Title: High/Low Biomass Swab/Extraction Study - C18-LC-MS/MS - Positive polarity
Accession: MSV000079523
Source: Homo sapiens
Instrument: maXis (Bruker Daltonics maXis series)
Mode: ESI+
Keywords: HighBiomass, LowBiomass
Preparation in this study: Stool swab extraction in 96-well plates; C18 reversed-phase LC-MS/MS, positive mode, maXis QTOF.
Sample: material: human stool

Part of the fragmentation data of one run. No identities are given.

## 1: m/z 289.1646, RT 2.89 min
116.075 42
124.082 44
139.071 40
144.000 39
153.054 40
153.093 42
155.030 42
171.070 44
173.078 49
174.095 52
177.093 43
181.051 100
193.125 44
208.031 40
211.135 85
235.136 93
243.025 45
251.115 57
259.118 44
271.150 40
276.166 46
286.082 56

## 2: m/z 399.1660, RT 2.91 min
101.064 11
145.104 11
149.048 19
173.060 14
173.099 12
175.072 15
181.087 11
191.066 11
201.090 23
205.093 15
206.094 15
219.102 16
233.118 71
234.121 21
249.110 16
251.127 100
252.131 14
291.098 11
303.125 13
335.140 10
390.031 11
397.190 19

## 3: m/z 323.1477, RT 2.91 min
95.965 21
138.102 21
140.050 22
146.049 21
151.075 24
167.086 21
169.115 24
181.049 40
193.125 21
199.065 61
219.100 27
241.090 32
256.083 20
270.065 21
279.067 20
281.264 24
290.092 21
294.108 24
307.125 26
321.135 46
321.172 46
323.143 100

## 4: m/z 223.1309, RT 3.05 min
89.024 6
101.100 6
127.016 6
127.115 6
160.072 13
160.121 7
161.097 9
164.071 6
165.129 6
178.131 6
181.068 6
183.053 6
183.115 7
185.049 6
189.096 10
190.031 6
197.073 6
205.129 10
207.137 14
212.100 7
213.077 6
223.132 100

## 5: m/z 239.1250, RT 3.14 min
99.030 62
99.045 98
127.047 63
133.086 72
135.084 62
147.118 62
154.096 69
157.828 79
161.099 100
166.081 73
175.093 60
177.068 62
179.035 61
181.129 64
184.082 62
193.127 59
194.084 63
205.122 75
206.067 62
215.099 66
222.124 93
239.125 94

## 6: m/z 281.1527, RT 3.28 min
107.049 100
108.057 27
121.065 17
123.045 22
133.065 47
135.076 16
145.065 23
147.080 51
148.081 20
153.196 16
158.996 35
159.084 17
167.104 15
181.169 17
185.050 19
187.113 66
188.116 16
209.157 15
245.147 18
263.168 19
268.095 92
269.124 16

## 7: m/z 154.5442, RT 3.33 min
93.072 12
95.046 12
100.991 23
104.985 12
105.035 100
105.097 4
106.037 8
109.100 34
112.078 11
119.009 9
119.086 15
127.020 3
127.108 10
130.965 14
134.032 10
137.118 13
137.136 8
138.011 9
140.050 10
143.034 28
145.016 56
152.042 13

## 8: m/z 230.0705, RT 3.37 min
100.990 5
105.034 26
106.037 9
145.019 5
149.060 12
150.063 13
151.069 4
160.991 13
163.030 3
177.053 2
179.002 10
195.140 3
197.013 9
207.055 6
208.066 3
211.089 3
212.100 2
213.108 3
215.022 5
216.024 2
225.067 3
230.072 100

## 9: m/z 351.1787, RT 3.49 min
101.062 11
111.081 11
155.037 12
167.109 13
177.093 15
178.999 14
185.084 12
191.060 27
209.065 16
226.095 11
235.093 23
255.053 12
261.127 17
264.151 11
293.138 22
307.143 16
315.160 15
333.208 17
334.212 11
335.181 18
349.200 17
351.178 100

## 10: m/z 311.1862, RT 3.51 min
97.066 42
99.043 51
109.066 59
119.084 56
127.116 71
135.118 49
143.102 42
157.103 58
163.110 63
165.127 58
167.107 54
167.140 47
169.085 54
175.152 66
185.092 42
195.102 65
275.199 58
293.176 91
293.208 71
295.193 49
309.166 59
311.185 100

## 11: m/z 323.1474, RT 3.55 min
85.067 15
111.082 9
113.061 14
123.048 9
123.083 9
149.064 9
154.094 14
165.147 11
185.043 12
189.121 9
197.122 15
203.080 12
223.132 11
251.119 11
252.219 10
253.088 9
270.175 11
305.179 10
307.181 13
308.173 9
321.166 11
323.149 100

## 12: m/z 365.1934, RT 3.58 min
93.081 9
126.027 9
148.072 9
151.046 9
163.109 11
193.077 11
217.143 14
221.112 12
226.094 10
239.089 10
264.128 9
274.140 11
278.102 12
306.089 9
309.167 11
347.183 15
347.211 9
349.162 11
349.202 13
363.177 16
363.214 19
365.193 100

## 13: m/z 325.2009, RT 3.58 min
109.071 58
121.100 64
125.095 96
141.090 56
143.103 71
147.113 70
155.065 91
163.111 95
205.100 57
209.153 86
211.137 70
238.889 58
261.150 98
265.138 83
273.184 93
291.196 83
306.178 87
306.201 66
307.186 61
309.178 100
309.211 77
323.176 81

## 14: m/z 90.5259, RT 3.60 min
76.522 36
88.023 100
88.523 45

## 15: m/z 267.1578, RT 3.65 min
83.048 17
101.059 14
115.093 9
123.085 8
147.121 9
149.060 22
150.060 7
151.114 12
152.081 8
155.106 14
170.057 11
170.102 9
181.073 8
207.096 11
226.101 8
231.139 10
232.104 13
233.160 11
249.145 13
251.124 8
251.163 10
267.155 100

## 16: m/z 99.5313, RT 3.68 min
88.023 100
97.014 61
97.030 64

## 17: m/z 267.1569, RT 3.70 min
111.032 13
113.063 9
119.089 9
135.086 10
143.080 9
145.068 9
149.129 10
165.098 10
169.050 9
171.103 11
175.119 12
183.099 10
191.072 14
207.141 10
225.163 9
227.124 9
248.200 9
250.111 9
251.138 10
255.101 9
259.089 10
267.157 100

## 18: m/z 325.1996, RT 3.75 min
93.070 79
95.085 46
107.051 53
111.081 80
153.099 46
155.070 47
158.105 52
183.104 49
193.083 46
193.126 65
201.131 51
205.048 46
207.133 58
230.088 50
241.135 48
267.161 47
289.181 66
291.157 48
291.196 68
307.182 65
323.150 58
325.195 100

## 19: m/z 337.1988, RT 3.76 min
123.079 10
154.118 7
158.996 8
175.082 7
176.102 7
180.111 8
183.105 7
191.107 8
222.075 7
244.033 7
252.143 10
259.169 8
302.759 7
312.056 7
317.117 14
319.111 7
319.148 8
319.194 7
321.204 9
335.148 7
335.183 13
337.198 100

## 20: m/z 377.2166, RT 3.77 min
116.059 45
125.062 34
143.074 32
163.109 39
193.083 33
194.098 36
203.124 38
213.112 31
217.103 54
217.140 34
227.126 41
231.118 33
232.125 38
236.122 32
245.144 32
291.125 29
336.129 30
342.205 34
343.209 47
359.205 100
360.210 53
375.182 34

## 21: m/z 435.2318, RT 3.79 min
102.066 11
103.071 13
109.104 11
173.146 11
207.061 14
208.070 10
211.075 12
213.128 17
241.101 13
246.143 11
265.148 11
307.169 10
333.163 12
337.158 10
348.109 21
368.734 11
399.209 16
415.179 10
418.230 17
433.214 30
433.249 12
435.234 100

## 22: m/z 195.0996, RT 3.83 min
99.083 9
101.060 17
105.030 8
107.084 7
109.064 9
125.061 8
132.060 9
144.062 10
153.955 8
161.094 13
163.068 11
164.065 12
165.073 8
171.963 10
173.084 12
176.105 12
177.093 9
184.077 7
185.079 8
186.083 7
193.097 10
195.098 100

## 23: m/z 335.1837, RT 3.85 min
127.094 6
138.025 7
145.085 5
151.071 8
153.083 6
165.088 6
215.096 6
221.236 6
224.069 6
226.110 6
233.108 6
234.068 6
249.153 5
260.114 6
272.127 5
277.141 5
291.157 5
299.182 6
307.674 7
317.144 5
333.172 10
335.183 100

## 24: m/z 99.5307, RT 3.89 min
79.021 100
88.021 65

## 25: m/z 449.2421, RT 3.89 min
99.082 46
139.078 100
142.150 32
169.078 34
170.073 31
171.103 97
197.054 34
221.115 41
227.129 81
228.131 36
246.145 55
315.677 30
321.136 33
333.245 34
335.184 36
349.145 44
359.209 33
411.204 66
412.208 58
431.231 42
432.230 55
447.270 66

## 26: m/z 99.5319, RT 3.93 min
81.524 65
87.002 37
88.024 100
88.630 44
94.526 12
96.510 46

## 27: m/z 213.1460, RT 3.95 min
105.032 7
107.085 8
119.086 7
121.067 9
128.116 8
135.044 7
135.117 8
149.057 12
150.062 8
151.066 7
151.113 7
167.032 7
174.092 7
180.071 7
181.057 8
193.133 8
195.127 7
201.092 8
202.078 8
204.093 8
204.118 9
213.146 100

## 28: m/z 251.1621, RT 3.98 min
85.065 24
99.079 21
109.061 23
170.055 21
180.101 37
181.063 20
192.054 24
192.101 29
199.099 26
207.109 25
213.088 22
215.139 25
218.112 27
220.158 31
222.091 21
223.112 23
230.111 29
233.125 44
235.064 23
240.166 27
249.150 21
251.160 100

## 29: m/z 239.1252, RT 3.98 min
81.070 24
105.038 43
111.081 61
123.118 28
136.072 30
141.054 26
153.100 26
159.036 32
165.096 32
172.088 25
177.021 26
177.088 31
194.129 29
195.049 29
195.093 30
199.085 33
206.103 27
211.088 27
211.128 26
226.112 29
229.084 25
239.123 100

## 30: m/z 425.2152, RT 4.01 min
123.061 12
135.090 11
140.031 12
163.081 13
167.109 11
179.105 11
183.106 16
199.095 11
211.097 13
229.077 11
251.093 12
251.128 13
277.115 12
320.677 14
366.241 11
371.191 11
373.249 11
391.223 15
407.241 16
423.198 25
423.238 26
425.213 100
